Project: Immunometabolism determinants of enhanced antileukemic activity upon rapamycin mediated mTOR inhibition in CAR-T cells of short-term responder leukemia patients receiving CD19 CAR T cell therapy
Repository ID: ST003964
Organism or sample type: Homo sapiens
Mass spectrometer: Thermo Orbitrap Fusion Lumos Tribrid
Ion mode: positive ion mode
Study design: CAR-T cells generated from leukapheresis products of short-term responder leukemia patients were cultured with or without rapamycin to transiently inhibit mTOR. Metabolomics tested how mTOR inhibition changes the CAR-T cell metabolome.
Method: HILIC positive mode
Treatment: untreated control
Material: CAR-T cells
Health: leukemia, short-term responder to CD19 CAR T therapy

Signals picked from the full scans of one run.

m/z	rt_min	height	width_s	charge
124.087	11.70	5.3e5	6	-
164.930	11.70	3.0e5	43	-
190.993	11.70	2.7e5	4	-
299.065	11.70	1.8e5	5	-
222.005	11.70	1.7e5	48	-
274.092	11.71	1.6e5	4	-
314.085	11.71	1.3e5	4	-
303.068	11.72	8.7e5	4	1
325.050	11.72	5.1e5	4	1
347.032	11.72	3.0e5	4	-
203.114	11.72	1.4e5	4	-
146.980	11.75	1.3e6	15	-
106.086	11.75	6.5e5	16	-
236.998	11.75	1.5e5	21	-
142.948	11.76	4.2e5	35	-
74.096	11.77	1.4e6	8	-
102.128	11.77	6.4e5	3	-
180.979	11.78	6.6e5	49	-
280.954	11.78	3.3e5	55	-
282.950	11.78	1.5e5	25	-
118.123	11.79	1.5e6	9	-
125.107	11.79	6.5e5	13	-
338.051	11.80	3.0e5	4	-
365.070	11.80	1.4e5	6	-
84.044	11.81	1.1e6	2	-
362.095	11.81	6.7e5	5	1
400.051	11.81	3.2e5	8	-
248.066	11.81	3.1e5	8	-
595.154	11.81	1.9e5	3	-
356.078	11.82	6.6e5	5	-
396.033	11.82	1.5e5	5	-
226.084	11.83	1.1e6	8	1
408.644	11.83	5.8e5	3	2
374.051	11.83	3.1e5	5	1
460.099	11.83	2.8e5	5	1
468.623	11.83	2.2e5	4	-
98.984	11.83	2.0e5	4	-
489.660	11.83	1.9e5	4	-
553.169	11.83	1.9e5	3	-
316.163	11.83	1.7e5	4	-
178.288	11.83	1.5e5	4	-
169.045	11.83	1.4e5	4	-
83.060	11.84	1.3e6	4	-
184.073	11.84	9.1e5	4	-
277.084	11.84	5.0e5	4	2
259.107	11.84	4.6e5	4	-
537.696	11.84	4.4e5	3	-
442.126	11.84	4.3e5	5	-
492.669	11.84	4.3e5	4	2
405.635	11.84	4.1e5	4	-
125.000	11.84	3.3e5	4	-
534.186	11.84	1.8e5	3	-
286.070	11.84	1.7e5	4	-
426.161	11.84	1.7e5	4	-
70.022	11.84	1.4e5	4	-
378.059	11.84	1.3e5	5	-
361.109	11.85	2.6e5	4	-
221.567	11.85	2.2e5	5	-
158.154	11.85	1.5e5	85	-
86.096	11.86	3.2e5	23	-
74.096	11.87	1.3e6	7	-
169.058	11.88	1.7e6	7	1
118.123	11.88	1.4e6	2	-
101.071	11.88	3.0e5	9	-
151.048	11.88	1.3e5	8	-
104.992	11.89	1.3e6	7	-
331.093	11.89	3.1e5	5	1
337.109	11.89	2.4e5	5	-
353.074	11.89	2.4e5	4	-
371.047	11.89	2.2e5	4	1
148.073	11.89	1.4e5	6	-
359.091	11.90	5.5e5	4	1
245.045	11.90	2.4e5	8	-
267.026	11.90	2.3e5	6	-
226.050	11.90	2.2e5	7	-
263.017	11.90	1.8e5	9	-
349.065	11.90	1.8e5	5	-
273.043	11.90	1.4e5	5	-
166.053	11.91	2.0e5	11	-
310.999	11.91	1.7e5	4	-
106.050	11.92	4.2e5	7	-
102.128	11.94	6.2e5	2	-
383.116	11.94	4.4e5	2	-
122.081	11.94	3.0e5	28	-
150.014	11.94	2.6e5	6	-
279.039	11.94	2.1e5	4	-
263.061	11.94	1.5e5	5	-
164.930	11.94	1.4e5	7	-
84.044	11.95	7.4e5	4	-
124.087	11.95	4.8e5	4	-
220.019	11.95	4.1e5	4	-
299.065	11.95	1.5e5	5	-
255.101	11.96	8.9e5	5	1
277.083	11.96	4.6e5	5	1
146.980	11.97	1.2e6	9	-
87.055	11.97	2.8e5	2	-
134.064	11.98	2.3e5	2	-
102.128	11.99	6.2e5	8	-
331.060	12.00	3.0e5	4	-
231.029	12.00	2.5e5	12	-
303.061	12.00	2.0e5	9	-
325.043	12.00	1.5e5	10	-
343.016	12.00	1.5e5	4	-
124.087	12.02	4.8e5	4	1
155.043	12.02	3.1e5	6	-
249.002	12.02	2.1e5	12	-
195.003	12.03	7.8e5	5	-
453.101	12.03	6.5e5	4	1
475.083	12.03	5.2e5	4	1
414.062	12.03	3.6e5	5	1
497.065	12.03	3.4e5	4	1
386.063	12.03	3.1e5	5	-
116.034	12.03	2.5e5	10	-
184.037	12.03	2.0e5	5	-
426.019	12.03	1.8e5	5	-
404.036	12.03	1.7e5	5	-
392.081	12.03	1.6e5	5	-
229.118	12.03	1.4e5	16	-
271.983	12.03	1.4e5	5	-
118.123	12.04	1.5e6	26	-
198.053	12.04	1.2e6	4	1
431.119	12.04	5.4e5	4	1
87.055	12.04	4.8e5	9	-
314.031	12.04	2.6e5	5	-
408.046	12.04	1.5e5	5	-
98.984	12.04	1.5e5	5	-
469.065	12.04	1.4e5	4	-
254.019	12.04	1.3e5	4	-
365.105	12.05	3.8e5	5	1
176.103	12.07	3.7e5	6	-
198.085	12.08	3.2e5	6	-
159.076	12.08	2.3e5	6	-
154.005	12.08	1.5e5	48	-
253.011	12.09	2.5e5	12	-
202.000	12.10	2.2e5	36	-
270.984	12.10	1.5e5	11	-
104.992	12.11	1.3e6	11	-
486.168	12.11	6.9e5	5	1
508.150	12.11	3.7e5	5	1
200.005	12.11	3.7e5	45	-
141.983	12.11	3.4e5	45	-
198.990	12.11	1.4e5	29	-
296.984	12.12	1.6e5	7	-
102.128	12.13	6.1e5	3	-
241.023	12.13	2.0e5	8	-
142.948	12.14	3.8e5	7	-
164.930	12.14	1.7e5	7	-
139.988	12.15	8.6e5	45	-
175.001	12.15	3.3e5	32	-
159.970	12.15	3.2e5	47	-
236.998	12.15	1.7e5	8	-
157.975	12.16	8.6e5	44	-
125.107	12.16	6.5e5	17	-
124.087	12.16	5.0e5	14	-
175.985	12.16	2.6e5	34	-
102.128	12.18	6.8e5	4	-
182.032	12.19	2.1e5	32	-
485.993	12.19	1.7e5	8	-
81.045	12.20	4.5e5	8	-
717.114	12.21	4.7e5	7	1
427.044	12.21	4.5e5	10	-
468.020	12.21	2.4e5	9	-
445.017	12.21	1.8e5	8	-
122.081	12.22	4.3e5	18	-
403.990	12.22	3.1e5	8	-
414.016	12.22	1.9e5	8	-
386.026	12.22	1.8e5	8	-
695.133	12.23	7.9e5	7	1
446.038	12.23	2.3e5	9	-
739.096	12.23	1.7e5	6	-
173.021	12.23	1.6e5	8	-
98.984	12.23	1.3e5	5	-
104.992	12.24	1.1e6	13	-
86.096	12.24	2.5e5	19	-
83.060	12.26	1.3e6	48	-
228.020	12.26	2.5e5	36	-
97.991	12.27	1.7e5	44	-
266.089	12.27	1.6e5	12	-
333.086	12.28	1.9e5	11	-
672.106	12.28	1.3e5	6	-
247.094	12.29	3.6e5	13	-
694.087	12.29	2.8e5	7	1
199.039	12.29	1.3e5	21	-
213.016	12.30	1.8e5	7	-
97.028	12.31	7.9e5	5	1
404.017	12.31	2.1e5	5	-
289.981	12.31	1.7e5	20	-
173.079	12.31	1.4e5	31	-
74.096	12.32	1.4e6	76	-
369.007	12.32	1.2e6	7	1
102.128	12.32	6.2e5	12	-
202.994	12.32	3.2e5	46	-
649.078	12.32	1.8e5	5	1
125.107	12.33	6.7e5	11	-
158.012	12.33	6.3e5	46	-
342.070	12.33	2.6e5	7	-
287.244	12.33	2.6e5	8	-
206.059	12.33	2.4e5	5	-
390.989	12.33	1.6e5	5	-
444.993	12.33	1.6e5	5	-
200.023	12.34	7.3e5	33	1
364.065	12.34	5.7e5	8	-
255.065	12.34	4.7e5	4	-
122.081	12.34	3.9e5	4	-
294.006	12.34	2.0e5	26	-
671.060	12.34	1.8e5	6	1
277.047	12.34	1.4e5	4	-
106.086	12.35	7.8e5	29	1
165.051	12.35	5.6e5	63	-
301.114	12.35	1.5e5	4	-
267.112	12.35	1.5e5	5	-
137.046	12.37	7.1e5	2	1
227.034	12.37	6.2e5	3	-
148.053	12.37	5.7e5	4	-
264.001	12.37	2.7e5	4	-
317.083	12.37	2.7e5	2	-
290.135	12.37	2.4e5	4	-
268.010	12.37	1.5e5	2	-
192.024	12.38	1.7e6	3	-
333.061	12.38	1.6e6	3	1
472.096	12.38	1.3e6	3	1
351.033	12.38	1.1e6	3	1
373.015	12.38	5.2e5	3	-
131.034	12.38	3.8e5	2	-
311.983	12.38	2.7e5	2	-
170.092	12.38	2.4e5	4	-
375.011	12.38	2.0e5	2	-
466.984	12.38	1.6e5	5	-
312.117	12.38	1.6e5	2	-
371.036	12.39	8.0e5	5	1
106.086	12.39	7.3e5	6	-
80.049	12.39	6.8e5	4	-
431.038	12.39	5.7e5	3	-
149.057	12.39	5.1e5	5	-
85.028	12.39	4.8e5	4	-
290.001	12.39	4.6e5	3	-
496.108	12.39	4.1e5	5	1
352.055	12.39	4.0e5	3	-
79.042	12.39	2.7e5	5	-
295.114	12.39	1.9e5	5	-
349.054	12.40	1.6e6	8	1
137.046	12.40	9.8e5	5	1
203.150	12.40	3.0e5	3	-
403.943	12.40	1.7e5	2	-
278.910	12.40	1.6e5	3	-
381.961	12.41	7.0e5	4	-
125.107	12.41	5.4e5	4	-
283.984	12.41	3.8e5	3	-
129.102	12.41	2.8e5	9	-
179.049	12.41	1.9e5	5	-
233.059	12.41	1.6e5	4	-
242.077	12.42	2.1e5	3	-
479.938	12.43	3.7e5	5	-
152.032	12.43	2.9e5	6	-
301.957	12.43	1.8e5	4	-
162.076	12.43	1.4e5	5	-
428.017	12.44	6.2e5	4	1
330.041	12.44	3.4e5	5	-
399.934	12.44	1.3e5	5	-
563.913	12.45	4.8e5	4	1
465.936	12.45	3.9e5	5	-
102.128	12.46	5.8e5	4	-
149.064	12.47	1.5e6	2	-
118.123	12.47	1.1e6	10	-
253.008	12.47	1.9e5	7	-
336.894	12.48	8.2e5	11	-
420.897	12.48	2.1e5	11	-
514.837	12.48	2.0e5	7	-
120.966	12.49	6.9e5	4	-
433.887	12.49	2.9e5	7	-
522.845	12.49	2.5e5	13	1
294.938	12.49	1.4e5	7	-
448.834	12.50	3.4e5	15	-
293.908	12.50	2.8e5	27	-
218.943	12.50	2.5e5	9	-
116.011	12.50	2.2e5	7	-
338.902	12.50	1.5e5	18	-
297.991	12.50	1.5e5	12	-
378.941	12.50	1.5e5	8	-
438.842	12.51	1.7e6	11	-
430.862	12.51	1.3e6	19	-
528.838	12.51	2.8e5	15	-
450.830	12.51	1.3e5	15	-
102.128	12.52	5.8e5	3	-
414.884	12.52	4.4e5	15	1
350.858	12.52	2.4e5	18	-
391.884	12.52	2.1e5	18	-
518.874	12.52	1.4e5	9	-
260.197	12.52	1.3e5	7	-
146.980	12.53	1.3e6	177	-
188.176	12.53	4.2e5	9	1
364.967	12.53	2.5e5	12	1
373.911	12.53	2.0e5	25	-
332.885	12.54	6.6e5	25	-
106.086	12.54	3.7e5	4	-
293.098	12.55	5.8e5	5	1
460.824	12.55	3.5e5	14	-
219.098	12.55	2.7e5	5	-
240.925	12.55	2.6e5	21	-
549.898	12.55	2.5e5	6	-
116.034	12.55	2.0e5	4	-
355.011	12.55	1.3e5	4	-
156.027	12.56	4.4e5	8	-
88.039	12.56	4.2e5	9	-
414.002	12.56	3.3e5	7	1
451.921	12.56	1.7e5	6	-
316.025	12.56	1.4e5	8	-
350.895	12.57	1.9e5	25	-
74.024	12.57	1.5e5	8	-
238.953	12.57	1.4e5	61	-
102.128	12.58	5.5e5	3	-
386.949	12.58	1.8e5	19	-
306.076	12.59	5.9e5	6	1
358.876	12.59	4.0e5	21	-
116.034	12.59	2.3e5	5	-
260.053	12.59	1.4e5	4	-
142.948	12.60	9.1e5	27	-
106.086	12.60	4.5e5	3	-
385.918	12.60	1.4e5	8	-
506.039	12.61	1.5e5	6	-
346.041	12.62	1.2e6	7	1
112.051	12.63	1.2e6	8	1
227.114	12.63	2.5e5	6	-
386.047	12.65	1.5e6	6	1
236.957	12.65	3.3e5	68	-
546.045	12.65	1.6e5	6	1
152.057	12.66	9.3e5	6	1
243.027	12.66	2.0e5	8	-
205.082	12.66	1.4e5	4	-
118.123	12.67	9.9e5	10	-
380.858	12.67	1.7e5	14	-
130.050	12.68	3.0e5	10	-
336.140	12.68	1.7e5	6	-
664.116	12.69	6.4e5	5	1
582.061	12.69	5.8e5	5	1
81.045	12.70	3.9e5	21	-
283.019	12.71	2.3e5	8	-
298.101	12.71	2.0e5	4	-
276.119	12.72	1.2e6	4	1
354.867	12.72	2.5e5	21	-
124.087	12.72	4.2e5	11	-
324.928	12.72	3.9e5	22	-
262.907	12.72	3.0e5	22	-
452.844	12.72	2.8e5	23	-
130.097	12.74	3.7e5	2	-
335.074	12.75	9.3e5	3	1
630.071	12.75	7.5e5	4	1
138.055	12.75	6.1e5	4	-
124.087	12.75	3.9e5	2	-
706.065	12.75	2.8e5	4	-
144.066	12.75	2.6e5	4	-
96.044	12.75	2.4e5	6	-
489.115	12.75	2.3e5	4	-
357.056	12.75	2.2e5	3	-
625.115	12.75	1.6e5	4	1
652.053	12.75	1.4e5	4	-
204.087	12.76	6.6e5	4	1
186.076	12.76	4.7e5	4	-
426.991	12.76	4.1e5	4	1
106.086	12.78	5.7e5	12	-
506.996	12.78	1.4e5	6	-
111.055	12.79	1.6e5	63	-
72.081	12.79	1.5e5	13	-
559.095	12.79	1.3e5	5	-
447.067	12.80	5.8e5	4	1
102.128	12.80	5.6e5	5	-
295.078	12.80	4.9e5	6	1
176.116	12.80	3.7e5	8	1
112.087	12.80	2.9e5	4	-
197.101	12.81	1.0e6	6	1
118.123	12.81	9.3e5	19	-
273.037	12.81	3.3e5	6	-
409.020	12.81	1.5e5	5	-
329.016	12.81	1.3e5	6	-
158.092	12.82	2.3e5	8	-
615.154	12.82	1.7e5	4	-
110.071	12.82	1.5e5	19	-
313.030	12.82	1.4e5	10	-
127.098	12.83	9.3e5	8	-
112.087	12.84	3.1e5	8	-
361.079	12.84	1.9e5	4	-
130.086	12.85	6.0e5	5	1
322.070	12.85	5.8e5	4	1
174.088	12.85	2.0e5	12	-
169.095	12.85	2.0e5	5	-
339.097	12.85	1.8e5	4	-
344.059	12.85	1.8e5	5	-
175.111	12.85	1.4e5	9	-
147.113	12.86	1.4e6	8	1
84.081	12.86	3.4e5	11	-
146.092	12.86	3.3e5	11	-
70.065	12.86	1.7e5	12	-
191.066	12.86	1.3e5	4	-
133.097	12.87	5.5e5	3	-
295.068	12.87	3.4e5	5	-
584.089	12.89	1.2e6	5	1
277.103	12.89	1.0e6	5	1
116.071	12.89	7.0e5	7	-
589.044	12.89	6.8e5	5	1
218.975	12.89	3.0e5	5	-
